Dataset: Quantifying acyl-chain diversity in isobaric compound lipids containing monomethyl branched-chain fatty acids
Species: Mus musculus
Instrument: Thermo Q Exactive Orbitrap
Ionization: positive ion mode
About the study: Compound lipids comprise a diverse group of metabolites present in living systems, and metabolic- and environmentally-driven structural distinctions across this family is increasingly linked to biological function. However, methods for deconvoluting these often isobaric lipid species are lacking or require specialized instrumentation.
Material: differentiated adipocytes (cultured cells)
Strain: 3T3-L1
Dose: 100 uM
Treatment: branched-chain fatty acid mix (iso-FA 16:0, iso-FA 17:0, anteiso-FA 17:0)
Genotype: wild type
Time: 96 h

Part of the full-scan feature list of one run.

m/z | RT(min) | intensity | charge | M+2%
714.498 | 2.69 | 3.7e6 | 3 | -
651.123 | 2.69 | 3.6e6 | 3 | -
738.514 | 2.69 | 3.5e6 | 3 | -
753.189 | 2.69 | 3.4e6 | 3 | -
723.838 | 2.69 | 3.1e6 | 3 | -
767.866 | 2.69 | 3.0e6 | 3 | -
621.770 | 2.69 | 3.0e6 | 3 | -
894.619 | 2.69 | 2.8e6 | 2 | -
617.102 | 2.69 | 2.7e6 | - | -
772.536 | 2.69 | 2.7e6 | 3 | -
697.488 | 2.69 | 2.6e6 | 2 | -
587.747 | 2.69 | 2.5e6 | 3 | -
923.638 | 2.69 | 2.4e6 | 2 | -
806.893 | 2.69 | 2.4e6 | 3 | -
777.872 | 2.69 | 2.3e6 | 3 | -
624.440 | 2.69 | 2.3e6 | 2 | -
801.890 | 2.69 | 2.1e6 | 3 | -
787.213 | 2.69 | 2.0e6 | 3 | -
811.895 | 2.69 | 2.0e6 | 3 | -
568.400 | 2.69 | 2.0e6 | 3 | -
770.535 | 2.69 | 1.9e6 | 2 | -
791.883 | 2.69 | 1.9e6 | 3 | -
843.588 | 2.69 | 1.8e6 | 2 | -
609.678 | 2.69 | 1.8e6 | - | -
945.656 | 2.69 | 1.7e6 | 2 | -
831.241 | 2.69 | 1.7e6 | 3 | -
825.906 | 2.69 | 1.7e6 | - | -
996.690 | 2.69 | 1.6e6 | 2 | -
974.673 | 2.69 | 1.6e6 | 2 | -
793.052 | 2.69 | 1.6e6 | 2 | -
821.235 | 2.69 | 1.6e6 | - | -
569.400 | 2.69 | 1.5e6 | - | -
638.944 | 2.69 | 1.5e6 | - | -
598.919 | 2.69 | 1.5e6 | - | -
594.916 | 2.69 | 1.5e6 | - | -
916.637 | 2.69 | 1.5e6 | 2 | -
584.409 | 2.69 | 1.5e6 | - | -
609.923 | 2.69 | 1.5e6 | - | -
866.101 | 2.69 | 1.4e6 | 2 | -
414.305 | 2.69 | 1.4e6 | - | -
989.683 | 2.69 | 1.4e6 | 2 | -
595.168 | 2.69 | 1.3e6 | - | -
620.685 | 2.69 | 1.3e6 | 2 | -
1040.719 | 2.69 | 1.2e6 | 2 | -
865.262 | 2.69 | 1.2e6 | - | -
840.582 | 2.69 | 1.2e6 | 3 | -
660.712 | 2.69 | 1.1e6 | 2 | -
623.937 | 2.69 | 1.1e6 | - | -
565.897 | 2.69 | 1.1e6 | - | -
326.232 | 2.69 | 1.1e6 | - | -
649.456 | 2.69 | 1.0e6 | 2 | -
1062.731 | 2.69 | 1.0e6 | 2 | -
859.094 | 2.69 | 9.1e5 | - | -
271.151 | 2.69 | 7.8e5 | - | -
743.185 | 2.71 | 3.0e6 | 3 | -
757.860 | 2.71 | 2.9e6 | 3 | -
952.659 | 2.71 | 2.4e6 | 2 | -
872.604 | 2.71 | 2.4e6 | 2 | -
799.557 | 2.71 | 2.4e6 | 2 | -
777.208 | 2.71 | 1.9e6 | - | -
822.071 | 2.71 | 1.8e6 | - | -
749.024 | 2.71 | 1.8e6 | 2 | -
1025.707 | 2.71 | 1.5e6 | 1 | -
554.059 | 2.71 | 1.5e6 | - | -
845.587 | 2.71 | 1.4e6 | 3 | -
539.049 | 2.71 | 1.3e6 | 3 | -
587.665 | 2.71 | 1.2e6 | 2 | -
1047.723 | 2.71 | 1.2e6 | - | -
830.578 | 2.71 | 1.1e6 | - | -
1054.729 | 2.71 | 9.6e5 | 2 | -
602.175 | 2.71 | 9.3e5 | - | -
850.590 | 2.72 | 3.6e6 | 2 | -
626.442 | 2.72 | 3.6e6 | 3 | -
879.612 | 2.72 | 3.4e6 | 2 | -
592.419 | 2.72 | 3.3e6 | 3 | -
558.397 | 2.72 | 3.2e6 | 3 | -
828.577 | 2.72 | 3.1e6 | 2 | -
728.509 | 2.72 | 3.0e6 | 3 | -
607.094 | 2.72 | 2.9e6 | 3 | -
653.462 | 2.72 | 2.7e6 | 2 | -
726.509 | 2.72 | 2.5e6 | 2 | -
747.857 | 2.72 | 2.4e6 | 3 | -
901.625 | 2.72 | 2.3e6 | 2 | -
573.072 | 2.72 | 2.2e6 | - | -
930.646 | 2.72 | 2.2e6 | 2 | -
981.680 | 2.72 | 2.2e6 | 2 | -
778.045 | 2.72 | 2.2e6 | - | -
796.555 | 2.72 | 1.6e6 | 3 | -
675.977 | 2.72 | 1.5e6 | 2 | -
1003.694 | 2.72 | 1.5e6 | 2 | -
524.374 | 2.72 | 1.3e6 | - | -
1032.715 | 2.72 | 1.2e6 | 1 | -
472.347 | 2.72 | 1.1e6 | - | -
602.930 | 2.72 | 1.1e6 | - | -
573.910 | 2.72 | 9.7e5 | - | -
573.741 | 2.72 | 9.3e5 | - | -
665.136 | 2.74 | 3.6e6 | 3 | -
857.599 | 2.74 | 3.5e6 | 2 | -
226.180 | 2.74 | 3.4e6 | - | -
713.834 | 2.74 | 3.3e6 | 3 | -
699.159 | 2.74 | 3.2e6 | 3 | -
755.530 | 2.74 | 3.1e6 | 2 | -
577.744 | 2.74 | 3.0e6 | 3 | -
682.484 | 2.74 | 3.0e6 | 2 | -
908.632 | 2.74 | 3.0e6 | 2 | -
937.653 | 2.74 | 2.6e6 | 2 | -
734.019 | 2.74 | 2.5e6 | 2 | -
733.181 | 2.74 | 2.3e6 | - | -
413.265 | 2.74 | 2.3e6 | - | -
959.667 | 2.74 | 2.2e6 | 2 | -
704.998 | 2.74 | 1.9e6 | - | -
543.721 | 2.74 | 1.7e6 | 3 | -
580.415 | 2.74 | 1.6e6 | 2 | -
551.395 | 2.74 | 1.6e6 | - | -
752.528 | 2.74 | 1.6e6 | 3 | -
767.204 | 2.74 | 1.6e6 | 3 | -
988.687 | 2.74 | 1.5e6 | 2 | -
781.879 | 2.74 | 1.5e6 | 3 | -
1010.701 | 2.74 | 1.4e6 | 2 | -
801.561 | 2.74 | 1.4e6 | - | -
772.210 | 2.74 | 1.1e6 | - | -
244.190 | 2.74 | 1.0e6 | - | -
1039.722 | 2.74 | 1.0e6 | 2 | -
413.211 | 2.74 | 8.7e5 | - | -
509.698 | 2.74 | 8.0e5 | - | -
616.439 | 2.75 | 3.6e6 | 3 | -
813.572 | 2.75 | 3.2e6 | 2 | -
864.606 | 2.75 | 3.2e6 | 2 | -
763.040 | 2.75 | 3.1e6 | - | -
886.619 | 2.75 | 3.1e6 | 2 | -
684.483 | 2.75 | 3.0e6 | 3 | -
718.840 | 2.75 | 2.7e6 | - | -
563.068 | 2.75 | 2.6e6 | 3 | -
582.416 | 2.75 | 2.5e6 | 3 | -
915.640 | 2.75 | 2.4e6 | 2 | -
966.674 | 2.75 | 1.8e6 | 2 | -
529.046 | 2.75 | 1.5e6 | 3 | -
309.226 | 2.75 | 1.3e6 | - | -
1017.708 | 2.75 | 1.2e6 | 2 | -
786.886 | 2.75 | 1.2e6 | - | -
597.091 | 2.77 | 3.2e6 | 3 | -
711.504 | 2.77 | 3.2e6 | 2 | -
669.808 | 2.77 | 2.7e6 | 3 | -
842.593 | 2.77 | 2.7e6 | 2 | -
893.627 | 2.77 | 2.3e6 | 2 | -
567.740 | 2.77 | 2.2e6 | 3 | -
384.295 | 2.77 | 1.9e6 | - | -
703.830 | 2.77 | 1.9e6 | 3 | -
381.310 | 2.77 | 1.8e6 | - | -
548.393 | 2.77 | 1.7e6 | 3 | -
609.436 | 2.77 | 1.7e6 | 2 | -
944.661 | 2.77 | 1.7e6 | 2 | -
660.973 | 2.77 | 1.7e6 | - | -
737.853 | 2.77 | 1.4e6 | 3 | -
419.261 | 2.77 | 1.3e6 | - | -
723.178 | 2.77 | 1.2e6 | 3 | -
1047.231 | 2.77 | 8.4e5 | - | -
500.361 | 2.77 | 7.5e5 | - | -
299.182 | 2.77 | 6.0e5 | - | -
791.559 | 2.78 | 3.6e6 | 2 | -
635.785 | 2.78 | 3.0e6 | 3 | -
601.763 | 2.78 | 2.7e6 | 3 | -
367.268 | 2.78 | 2.3e6 | - | -
655.133 | 2.78 | 1.9e6 | 3 | -
689.155 | 2.78 | 1.7e6 | - | -
533.717 | 2.78 | 1.7e6 | 3 | -
922.648 | 2.78 | 1.7e6 | 2 | -
708.503 | 2.78 | 1.2e6 | 3 | -
757.535 | 2.78 | 1.2e6 | - | -
406.352 | 2.78 | 1.1e6 | - | -
632.457 | 2.78 | 1.1e6 | - | -
995.695 | 2.78 | 9.3e5 | 2 | -
973.682 | 2.78 | 9.1e5 | 2 | -
414.269 | 2.78 | 8.3e5 | - | -
1024.717 | 2.78 | 4.9e5 | 2 | -
478.347 | 2.78 | 4.5e5 | - | -
740.525 | 2.79 | 3.3e6 | 2 | -
621.110 | 2.79 | 2.4e6 | 3 | -
871.614 | 2.79 | 2.3e6 | 2 | -
587.087 | 2.79 | 2.1e6 | 3 | -
519.042 | 2.79 | 1.3e6 | 3 | -
391.229 | 2.79 | 1.1e6 | - | -
530.389 | 2.79 | 9.4e5 | - | -
514.705 | 2.79 | 8.1e5 | - | -
587.926 | 2.79 | 8.0e5 | 2 | -
207.099 | 2.79 | 7.6e5 | - | -
742.525 | 2.79 | 7.1e5 | 3 | -
239.148 | 2.79 | 7.0e5 | - | -
1003.204 | 2.79 | 6.5e5 | - | -
762.206 | 2.79 | 5.3e5 | - | -
776.881 | 2.79 | 5.1e5 | - | -
241.140 | 2.79 | 4.7e5 | - | -
769.546 | 2.81 | 3.2e6 | 2 | -
820.580 | 2.81 | 2.6e6 | 2 | -
606.435 | 2.81 | 2.3e6 | 3 | -
638.457 | 2.81 | 2.3e6 | 2 | -
329.192 | 2.81 | 2.2e6 | - | -
425.310 | 2.81 | 1.7e6 | - | -
640.457 | 2.81 | 1.6e6 | 3 | -
553.065 | 2.81 | 1.4e6 | 3 | -
625.782 | 2.81 | 1.1e6 | 3 | -
659.804 | 2.81 | 9.0e5 | 3 | -
693.827 | 2.81 | 8.8e5 | 3 | -
389.250 | 2.81 | 6.2e5 | - | -
325.221 | 2.81 | 5.1e5 | - | -
295.211 | 2.81 | 4.6e5 | - | -
285.166 | 2.81 | 4.5e5 | - | -
283.174 | 2.81 | 4.3e5 | - | -
505.334 | 2.81 | 3.7e5 | - | -
747.533 | 2.82 | 3.4e6 | 2 | -
798.567 | 2.82 | 2.6e6 | 2 | -
674.482 | 2.82 | 1.9e6 | 3 | -
849.601 | 2.82 | 1.8e6 | 2 | -
362.326 | 2.82 | 1.8e6 | 1 | -
900.635 | 2.82 | 1.6e6 | 2 | -
591.759 | 2.82 | 1.3e6 | 3 | -
483.352 | 2.82 | 1.1e6 | - | -
728.184 | 2.82 | 9.5e5 | - | -
253.140 | 2.82 | 9.3e5 | - | -
951.669 | 2.82 | 9.0e5 | 2 | -
538.390 | 2.82 | 9.0e5 | 3 | -
428.321 | 2.82 | 8.0e5 | - | -
679.152 | 2.82 | 7.5e5 | 3 | -
980.690 | 2.82 | 6.6e5 | - | -
504.367 | 2.82 | 6.5e5 | - | -
696.499 | 2.84 | 3.2e6 | 2 | -
667.478 | 2.84 | 2.7e6 | 2 | -
572.415 | 2.84 | 1.9e6 | 3 | -
827.588 | 2.84 | 1.8e6 | 2 | -
293.108 | 2.84 | 1.5e6 | - | -
878.622 | 2.84 | 1.3e6 | 2 | -
557.737 | 2.84 | 1.2e6 | 3 | -
616.947 | 2.84 | 1.2e6 | - | -
486.363 | 2.84 | 8.6e5 | - | -
536.390 | 2.84 | 8.3e5 | 2 | -
447.292 | 2.84 | 6.4e5 | - | -
470.332 | 2.84 | 6.1e5 | - | -
1002.704 | 2.84 | 4.9e5 | - | -
488.342 | 2.84 | 4.6e5 | - | -
498.363 | 2.84 | 4.1e5 | - | -
959.178 | 2.84 | 3.9e5 | - | -
343.188 | 2.84 | 3.3e5 | - | -
645.465 | 2.85 | 3.2e6 | 2 | -
725.520 | 2.85 | 2.6e6 | 2 | -
805.575 | 2.85 | 1.7e6 | 2 | -
594.432 | 2.85 | 1.5e6 | 2 | -
856.609 | 2.85 | 1.2e6 | 2 | -
565.411 | 2.85 | 1.1e6 | 2 | -
387.180 | 2.85 | 1.0e6 | - | -
907.643 | 2.85 | 1.0e6 | 2 | -
929.657 | 2.85 | 9.9e5 | 2 | -
340.248 | 2.85 | 8.4e5 | - | -
523.714 | 2.85 | 8.4e5 | 3 | -
297.166 | 2.85 | 8.1e5 | - | -
405.245 | 2.85 | 6.8e5 | - | -
586.415 | 2.85 | 5.9e5 | - | -
713.174 | 2.85 | 5.5e5 | 3 | -
340.269 | 2.85 | 5.4e5 | - | -
485.355 | 2.85 | 5.2e5 | - | -
698.498 | 2.85 | 5.0e5 | 3 | -
514.878 | 2.85 | 3.8e5 | - | -
373.219 | 2.87 | 2.9e6 | 1 | -
776.553 | 2.87 | 2.2e6 | 2 | -
674.988 | 2.87 | 1.7e6 | - | -
623.452 | 2.87 | 1.6e6 | 2 | -
543.397 | 2.87 | 1.4e6 | - | -
343.208 | 2.87 | 1.1e6 | - | -
577.084 | 2.87 | 8.3e5 | 3 | -
543.062 | 2.87 | 8.2e5 | - | -
645.130 | 2.87 | 7.0e5 | - | -
572.920 | 2.87 | 6.9e5 | - | -
630.788 | 2.87 | 6.0e5 | - | -
352.182 | 2.87 | 5.5e5 | - | -
357.224 | 2.87 | 5.1e5 | - | -
440.321 | 2.87 | 4.1e5 | - | -
703.507 | 2.88 | 2.0e6 | 2 | -
318.300 | 2.88 | 1.9e6 | - | -
387.234 | 2.88 | 1.7e6 | 1 | -
754.541 | 2.88 | 1.6e6 | 2 | -
544.405 | 2.88 | 8.9e5 | - | -
521.384 | 2.88 | 6.7e5 | - | -
885.631 | 2.88 | 6.3e5 | 2 | -
596.766 | 2.88 | 5.4e5 | - | -
228.196 | 2.88 | 5.2e5 | - | -
433.276 | 2.88 | 5.2e5 | - | -
509.039 | 2.88 | 5.1e5 | - | -
636.448 | 2.88 | 4.9e5 | - | -
541.394 | 2.88 | 4.9e5 | - | -
966.691 | 2.88 | 3.6e5 | - | -
415.211 | 2.88 | 3.4e5 | - | -
265.200 | 2.88 | 3.3e5 | - | -
394.229 | 2.88 | 3.1e5 | - | -
304.299 | 2.90 | 1.1e6 | - | -
432.237 | 2.90 | 9.6e5 | - | -
611.107 | 2.90 | 8.7e5 | 3 | -
834.596 | 2.90 | 7.6e5 | 2 | -
664.477 | 2.90 | 5.0e5 | 3 | -
936.665 | 2.90 | 4.6e5 | 2 | -
323.242 | 2.90 | 4.2e5 | - | -
616.113 | 2.90 | 4.0e5 | - | -
267.180 | 2.90 | 3.9e5 | - | -
800.060 | 2.90 | 3.5e5 | - | -
294.242 | 2.90 | 3.2e5 | - | -
652.473 | 2.91 | 1.5e6 | 2 | -
783.562 | 2.91 | 1.0e6 | 2 | -
733.030 | 2.91 | 1.0e6 | - | -
562.409 | 2.91 | 4.8e5 | 3 | -
492.363 | 2.91 | 4.1e5 | - | -
401.250 | 2.91 | 3.9e5 | - | -
279.216 | 2.91 | 3.7e5 | - | -
294.112 | 2.91 | 3.5e5 | - | -
649.801 | 2.91 | 3.3e5 | - | -
279.105 | 2.91 | 3.0e5 | - | -
614.447 | 2.91 | 3.0e5 | - | -
601.439 | 2.92 | 1.4e6 | 2 | -
596.431 | 2.92 | 6.1e5 | - | -
812.583 | 2.92 | 5.9e5 | - | -
412.326 | 2.92 | 4.4e5 | - | -
528.721 | 2.92 | 4.1e5 | - | -
863.617 | 2.92 | 4.0e5 | 2 | -
279.109 | 2.92 | 3.1e5 | - | -
630.459 | 2.94 | 1.1e6 | 2 | -
398.311 | 2.94 | 8.1e5 | - | -
499.371 | 2.94 | 3.3e5 | - | -
644.457 | 2.94 | 3.0e5 | - | -
681.494 | 2.95 | 1.2e6 | 2 | -
456.352 | 2.95 | 5.8e5 | - | -
460.268 | 2.95 | 4.7e5 | - | -
259.124 | 2.95 | 3.6e5 | - | -
791.072 | 2.95 | 3.5e5 | - | -
274.274 | 2.97 | 1.3e6 | - | -
296.258 | 2.97 | 8.2e5 | 1 | -
710.516 | 2.97 | 7.5e5 | 2 | -
579.426 | 2.97 | 7.5e5 | 2 | -
761.549 | 2.97 | 7.4e5 | 2 | -
550.405 | 2.97 | 6.8e5 | 2 | -
602.449 | 2.97 | 6.7e5 | 1 | -
354.284 | 2.97 | 6.2e5 | - | -
813.085 | 2.97 | 4.8e5 | - | -
687.389 | 2.97 | 3.3e5 | - | -
654.421 | 2.98 | 7.9e5 | 1 | -
528.391 | 2.98 | 4.4e5 | 2 | -
337.258 | 2.98 | 3.0e5 | - | -
841.606 | 2.98 | 3.0e5 | 2 | -
733.551 | 3.00 | 1.2e6 | 1 | -
659.481 | 3.01 | 7.8e5 | 2 | -
739.537 | 3.01 | 4.4e5 | 2 | -
382.295 | 3.01 | 3.6e5 | - | -
732.549 | 3.04 | 3.1e6 | - | -
436.342 | 3.04 | 3.1e6 | 1 | -
288.289 | 3.04 | 1.7e6 | 1 | -
608.447 | 3.04 | 5.0e5 | 2 | -
378.321 | 3.04 | 3.7e5 | - | -
514.395 | 3.04 | 3.6e5 | 1 | -
688.502 | 3.04 | 3.5e5 | 2 | -
806.568 | 3.04 | 3.1e5 | - | -
790.590 | 3.05 | 1.4e6 | 1 | -
334.295 | 3.05 | 5.3e5 | 1 | -
339.154 | 3.05 | 4.3e5 | - | -
401.124 | 3.05 | 3.2e5 | - | -
557.413 | 3.07 | 3.4e5 | - | -
432.251 | 3.08 | 4.6e5 | 1 | -
848.631 | 3.10 | 5.4e5 | 1 | -
864.606 | 3.10 | 4.2e5 | 1 | -
359.326 | 3.10 | 3.6e5 | - | -
637.468 | 3.10 | 3.6e5 | 2 | -
437.373 | 3.10 | 3.4e5 | - | -
361.342 | 3.11 | 5.3e5 | 1 | -
290.268 | 3.11 | 3.4e5 | - | -
796.541 | 3.13 | 3.2e5 | 1 | -
298.274 | 3.16 | 6.6e5 | - | -
338.266 | 3.17 | 6.9e5 | 1 | -
452.321 | 3.17 | 4.6e5 | 1 | -
624.411 | 3.19 | 4.8e5 | - | -
316.284 | 3.19 | 4.5e5 | 1 | -
760.585 | 3.25 | 6.7e5 | 1 | -
674.484 | 3.25 | 3.2e5 | - | -
746.570 | 3.25 | 3.2e5 | - | -
752.515 | 3.27 | 3.9e5 | - | -
332.331 | 3.30 | 1.2e6 | 1 | 3
708.488 | 3.36 | 4.1e5 | - | -
732.554 | 3.42 | 1.4e6 | 1 | 17
760.585 | 3.42 | 9.8e5 | 1 | 12
758.569 | 3.42 | 5.9e5 | 1 | -
746.570 | 3.42 | 4.4e5 | 1 | 14
730.538 | 3.42 | 3.3e5 | 1 | -
388.212 | 3.47 | 4.9e5 | 1 | -
620.437 | 3.63 | 5.4e5 | - | -
358.201 | 3.64 | 6.0e5 | - | -
313.143 | 3.68 | 3.3e5 | 1 | -
500.371 | 3.76 | 9.3e5 | 1 | -
486.355 | 3.76 | 9.1e5 | - | -
576.411 | 3.76 | 5.3e5 | 1 | -
280.263 | 3.81 | 6.3e5 | - | -
267.172 | 3.84 | 1.2e6 | 1 | -
542.324 | 3.87 | 3.8e5 | - | -
279.093 | 3.89 | 4.7e5 | 1 | -
532.384 | 3.90 | 4.4e5 | 1 | -
316.321 | 3.94 | 3.1e5 | - | -
664.463 | 3.99 | 5.4e5 | - | -
